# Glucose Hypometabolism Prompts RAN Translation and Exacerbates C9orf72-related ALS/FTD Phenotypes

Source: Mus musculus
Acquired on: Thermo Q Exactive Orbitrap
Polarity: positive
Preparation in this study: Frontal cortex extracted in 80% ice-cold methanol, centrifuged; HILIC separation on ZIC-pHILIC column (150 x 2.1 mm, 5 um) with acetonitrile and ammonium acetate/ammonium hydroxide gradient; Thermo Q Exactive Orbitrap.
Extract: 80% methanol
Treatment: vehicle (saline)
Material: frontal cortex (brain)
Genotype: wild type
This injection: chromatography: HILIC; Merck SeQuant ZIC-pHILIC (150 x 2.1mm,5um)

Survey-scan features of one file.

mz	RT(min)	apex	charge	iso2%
174.112	5.99	4.6e4	-	-
349.060	5.99	3.6e4	-	-
275.102	5.99	2.9e4	-	-
316.185	5.99	2.7e4	-	-
231.133	5.99	2.5e4	-	-
126.074	5.99	2.1e4	-	-
241.164	5.99	2.0e4	-	-
146.980	6.01	2.0e5	-	-
270.147	6.01	1.2e5	-	-
190.107	6.01	7.4e4	-	-
357.211	6.01	3.4e4	-	-
98.060	6.01	2.4e4	-	-
127.061	6.01	2.1e4	-	-
269.148	6.01	1.9e4	-	-
189.123	6.03	1.4e5	-	-
322.105	6.03	6.5e4	-	-
174.148	6.03	3.4e4	-	-
190.179	6.03	3.1e4	-	-
160.096	6.03	2.7e4	-	-
261.120	6.03	2.1e4	-	-
205.098	6.03	2.1e4	-	-
368.135	6.06	7.3e4	-	-
334.142	6.06	4.9e4	-	-
298.113	6.06	4.7e4	-	-
239.138	6.06	4.5e4	-	-
194.084	6.06	4.2e4	-	-
147.076	6.06	3.1e4	-	-
162.008	6.06	3.0e4	-	-
405.198	6.06	2.9e4	-	-
106.086	6.06	2.4e4	-	-
234.133	6.06	2.3e4	-	-
319.042	6.06	1.9e4	-	-
214.098	6.06	1.9e4	-	-
345.108	6.06	1.8e4	-	-
225.195	6.06	1.8e4	-	-
215.069	6.08	2.3e5	1	-
215.138	6.08	1.6e5	1	-
189.073	6.08	9.0e4	-	-
167.125	6.08	7.5e4	-	-
214.073	6.08	6.5e4	-	-
315.101	6.08	5.5e4	-	-
132.076	6.08	5.0e4	-	-
286.175	6.08	4.2e4	-	-
310.174	6.08	3.8e4	-	-
171.076	6.08	3.5e4	-	-
89.071	6.08	3.2e4	-	-
228.195	6.08	3.2e4	-	-
257.148	6.08	2.9e4	-	-
231.043	6.08	2.7e4	-	-
367.139	6.08	2.7e4	-	-
199.107	6.08	2.3e4	-	-
122.081	6.08	2.1e4	-	-
383.216	6.08	2.1e4	-	-
168.138	6.08	1.8e4	-	-
121.039	6.10	1.5e5	-	-
276.179	6.10	1.1e5	-	-
132.065	6.10	8.1e4	-	-
103.086	6.10	7.5e4	-	-
414.119	6.10	6.0e4	-	-
193.087	6.10	5.6e4	-	-
174.091	6.10	5.5e4	-	-
193.100	6.10	4.0e4	-	-
350.176	6.10	3.0e4	-	-
119.060	6.10	2.7e4	-	-
126.102	6.10	2.5e4	-	-
127.111	6.10	2.0e4	-	-
129.146	6.10	1.9e4	-	-
309.150	6.12	1.9e5	-	-
210.114	6.12	1.6e5	-	-
314.086	6.12	1.5e5	-	-
313.090	6.12	7.9e4	-	-
232.048	6.12	5.6e4	-	-
159.019	6.12	5.2e4	-	-
137.034	6.12	4.7e4	-	-
237.051	6.12	4.6e4	-	-
169.096	6.12	3.8e4	-	-
212.083	6.12	3.6e4	-	-
175.044	6.12	3.0e4	-	-
410.179	6.12	2.9e4	-	-
314.105	6.12	2.5e4	-	-
191.022	6.12	2.4e4	-	-
329.004	6.12	2.1e4	-	-
246.132	6.12	1.9e4	-	-
240.108	6.14	3.0e5	1	-
137.039	6.14	2.9e5	-	-
404.141	6.14	1.6e5	1	-
176.164	6.14	6.1e4	-	-
351.172	6.14	5.9e4	-	-
137.036	6.14	5.8e4	-	-
269.159	6.14	5.2e4	-	-
293.120	6.14	4.0e4	-	-
209.117	6.14	3.8e4	-	-
176.127	6.14	3.8e4	-	-
413.123	6.14	3.6e4	-	-
193.143	6.14	3.3e4	-	-
200.127	6.14	2.9e4	-	-
318.968	6.14	2.2e4	-	-
164.091	6.14	1.9e4	-	-
167.081	6.16	8.6e4	-	-
307.150	6.16	6.8e4	-	-
